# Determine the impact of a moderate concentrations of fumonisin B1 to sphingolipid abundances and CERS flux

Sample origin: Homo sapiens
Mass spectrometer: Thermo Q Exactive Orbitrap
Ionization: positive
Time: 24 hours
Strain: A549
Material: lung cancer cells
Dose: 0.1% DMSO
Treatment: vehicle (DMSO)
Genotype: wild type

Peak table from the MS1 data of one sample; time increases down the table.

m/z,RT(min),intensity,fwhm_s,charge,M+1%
1229.737,10.09,1.7e5,6,-,-
577.519,10.09,1.6e5,23,-,-
868.521,10.10,9.3e5,9,1,37
750.565,10.10,2.2e5,4,1,49
906.477,10.10,1.7e5,8,-,-
927.456,10.10,1.6e5,9,-,-
831.496,10.11,6.1e5,5,1,55
579.535,10.11,1.5e5,9,1,43
724.507,10.13,1.9e5,5,-,-
843.518,10.13,1.9e5,4,-,-
747.495,10.13,1.4e6,5,1,41
769.477,10.13,4.4e5,6,1,41
541.531,10.13,1.7e5,7,-,-
1375.844,10.14,4.4e5,5,1,63
1380.798,10.14,4.3e5,5,1,81
1358.817,10.14,3.4e5,5,1,62
825.507,10.14,1.9e5,5,1,53
420.319,10.15,2.3e5,17,-,-
350.342,10.15,2.0e5,4,1,32
934.641,10.17,1.4e6,5,1,64
673.528,10.17,7.2e5,5,1,37
387.289,10.17,2.5e5,8,1,27
441.298,10.18,2.2e5,15,1,32
939.597,10.18,2.0e5,5,1,73
888.567,10.18,1.7e5,13,-,-
472.113,10.18,1.7e5,5,-,-
419.316,10.19,8.8e5,17,-,-
539.497,10.20,2.4e5,6,-,-
729.544,10.21,2.0e6,5,1,39
756.481,10.21,7.8e5,5,1,41
712.518,10.21,5.8e5,4,1,36
328.321,10.23,1.1e6,4,1,19
1195.222,10.23,3.7e5,5,1,36
523.473,10.23,2.0e5,8,1,30
879.500,10.23,1.7e5,6,1,59
597.488,10.24,3.4e5,6,1,48
874.544,10.24,2.5e5,6,1,43
711.492,10.24,2.3e5,5,1,30
554.342,10.24,1.6e5,8,1,40
798.564,10.25,3.7e5,8,1,40
776.581,10.26,1.5e6,5,1,43
851.523,10.26,3.5e5,7,-,-
824.581,10.26,2.0e5,26,-,-
802.596,10.26,1.6e5,10,1,54
876.291,10.27,4.5e5,6,-,-
812.545,10.27,3.2e5,10,1,44
676.492,10.27,3.0e5,14,1,44
858.281,10.27,5.7e5,8,1,37
566.455,10.27,4.7e5,6,1,33
817.500,10.28,3.2e5,10,1,49
862.560,10.28,2.5e5,14,-,-
522.392,10.28,2.0e5,5,-,-
427.357,10.29,2.0e5,6,1,41
388.358,10.29,1.8e5,4,1,28
565.519,10.30,3.0e5,7,1,39
913.498,10.30,2.4e5,12,1,70
898.273,10.30,1.9e5,6,-,-
877.295,10.30,1.6e5,6,-,-
870.537,10.30,1.6e5,16,-,-
891.514,10.31,6.6e5,20,1,57
887.564,10.31,5.0e5,17,-,-
582.546,10.31,2.8e5,8,1,42
567.324,10.31,2.2e5,5,1,38
661.528,10.32,4.9e5,5,1,35
640.413,10.32,4.7e5,5,1,44
719.570,10.32,4.5e5,6,1,45
645.368,10.32,3.4e5,4,1,38
497.382,10.32,1.6e5,31,-,-
587.502,10.33,2.2e5,9,1,43
774.565,10.34,2.3e5,9,1,51
573.488,10.34,1.8e5,12,1,49
826.545,10.34,5.2e5,7,1,54
853.482,10.34,2.3e5,4,1,50
756.310,10.34,1.8e5,6,-,-
831.500,10.35,5.9e5,6,1,48
809.518,10.35,3.7e5,6,1,40
905.516,10.36,3.3e5,6,1,52
777.507,10.36,2.4e5,5,1,36
691.539,10.37,2.2e5,5,1,37
795.517,10.37,1.9e5,10,1,44
793.324,10.38,2.3e5,5,-,-
659.560,10.38,1.8e5,19,-,-
863.564,10.38,1.6e5,14,-,-
1571.887,10.39,1.1e6,5,1,85
758.287,10.39,9.6e5,5,1,33
339.289,10.39,6.9e5,7,1,25
1549.906,10.39,5.3e5,4,1,77
808.429,10.39,3.7e5,5,2,76
865.498,10.39,3.5e5,14,1,55
766.450,10.39,3.1e5,4,2,78
611.504,10.39,2.1e5,4,1,45
852.527,10.39,1.9e5,4,-,-
879.580,10.39,1.7e5,8,1,76
794.431,10.39,1.6e5,5,2,91
798.280,10.39,1.5e5,5,-,-
1078.745,10.39,1.5e5,5,1,62
843.516,10.40,1.4e6,11,1,49
797.438,10.40,8.2e5,6,2,74
1184.772,10.40,7.9e5,5,1,66
786.447,10.40,7.5e5,5,2,86
777.441,10.40,5.6e5,5,2,79
1566.932,10.40,5.5e5,5,1,99
366.140,10.40,4.4e5,5,-,-
551.559,10.40,4.1e5,4,1,42
1166.762,10.40,3.3e5,4,1,65
713.612,10.40,3.1e5,5,1,39
694.429,10.40,2.2e5,5,2,80
1258.810,10.40,1.9e5,4,1,64
386.277,10.40,1.6e5,12,-,-
875.665,10.40,1.6e5,4,1,72
838.560,10.41,1.9e6,10,1,51
783.969,10.41,3.4e5,5,2,93
463.378,10.41,1.9e5,6,-,-
760.558,10.41,1.9e5,5,-,-
884.565,10.41,4.3e5,5,1,58
926.577,10.41,1.7e5,4,1,58
354.373,10.41,1.5e5,7,-,-
492.327,10.43,1.7e5,4,-,-
530.376,10.43,1.6e5,4,1,45
874.275,10.44,8.1e5,19,1,35
750.565,10.44,7.9e5,5,1,45
734.498,10.44,5.3e5,10,1,60
781.471,10.44,2.0e5,8,1,53
684.497,10.44,1.7e5,6,-,-
759.489,10.45,6.3e5,9,1,39
902.577,10.45,5.0e5,4,1,63
791.308,10.45,4.9e5,5,1,31
680.523,10.45,2.1e5,5,1,47
743.484,10.45,1.6e5,5,-,-
893.533,10.46,2.4e5,5,1,47
756.479,10.46,1.5e5,9,-,-
857.516,10.47,1.7e6,8,1,46
762.663,10.47,5.1e5,26,-,-
879.498,10.47,4.9e5,7,1,41
888.577,10.47,3.3e5,9,1,66
873.489,10.47,1.6e5,7,-,-
852.560,10.48,2.0e6,8,1,47
835.534,10.48,1.0e6,8,1,50
1393.890,10.48,6.3e5,4,1,74
1410.916,10.48,5.5e5,5,1,81
803.523,10.48,8.4e5,9,1,54
850.252,10.48,7.9e5,5,1,78
821.534,10.48,6.7e5,11,1,59
1415.871,10.48,6.3e5,5,1,74
636.497,10.48,3.8e5,5,1,54
445.368,10.48,2.5e5,9,-,-
719.430,10.48,1.9e5,4,2,75
883.535,10.49,3.5e5,3,1,53
710.512,10.49,3.0e5,7,1,43
763.667,10.49,2.6e5,23,1,31
488.395,10.49,2.4e5,5,1,40
342.337,10.49,2.2e5,4,-,-
623.504,10.50,1.2e6,5,1,46
905.517,10.50,6.8e5,4,1,53
927.498,10.50,1.6e5,4,1,60
900.560,10.51,1.0e6,5,1,55
1384.832,10.51,2.9e5,5,1,83
1406.815,10.51,2.6e5,5,1,80
1401.860,10.51,2.4e5,5,1,93
910.581,10.51,1.6e5,5,1,72
433.331,10.52,3.7e5,14,1,31
772.302,10.52,1.6e5,4,-,-
687.544,10.53,5.4e5,6,1,34
1740.042,10.53,3.3e5,4,1,83
513.476,10.53,2.4e5,13,-,-
756.311,10.53,2.1e5,7,-,-
758.287,10.54,1.3e6,4,1,33
682.460,10.54,1.1e6,4,1,40
897.490,10.54,3.8e5,4,1,55
687.415,10.54,3.5e5,5,-,-
698.512,10.54,2.8e5,5,1,43
722.534,10.54,2.0e5,5,-,-
1717.046,10.54,1.8e5,2,1,105
808.513,10.54,1.6e5,6,-,-
717.555,10.54,1.3e6,5,1,41
903.498,10.54,1.1e6,5,1,50
811.523,10.54,7.0e5,6,1,51
864.576,10.54,2.5e5,12,1,58
776.297,10.54,2.3e5,4,-,-
793.324,10.54,2.1e5,4,-,-
739.536,10.54,2.1e5,4,-,-
833.505,10.54,2.0e5,5,-,-
512.473,10.55,5.7e5,24,-,-
765.529,10.55,3.1e5,7,-,-
542.324,10.55,3.0e5,4,1,33
950.574,10.55,2.5e5,5,1,60
609.371,10.55,1.9e5,4,-,-
782.494,10.55,1.8e5,8,-,-
1622.049,10.55,1.7e5,5,1,89
928.592,10.56,8.3e5,5,1,60
760.513,10.56,6.4e5,11,1,60
785.504,10.56,5.6e5,9,1,46
784.514,10.56,4.2e5,5,-,-
1181.753,10.56,2.6e5,4,1,62
798.564,10.56,2.6e5,7,1,45
654.450,10.56,1.5e5,4,-,-
750.565,10.57,5.8e5,7,-,-
608.465,10.57,5.4e5,6,-,-
804.612,10.57,3.5e5,6,-,-
807.486,10.57,1.8e5,6,-,-
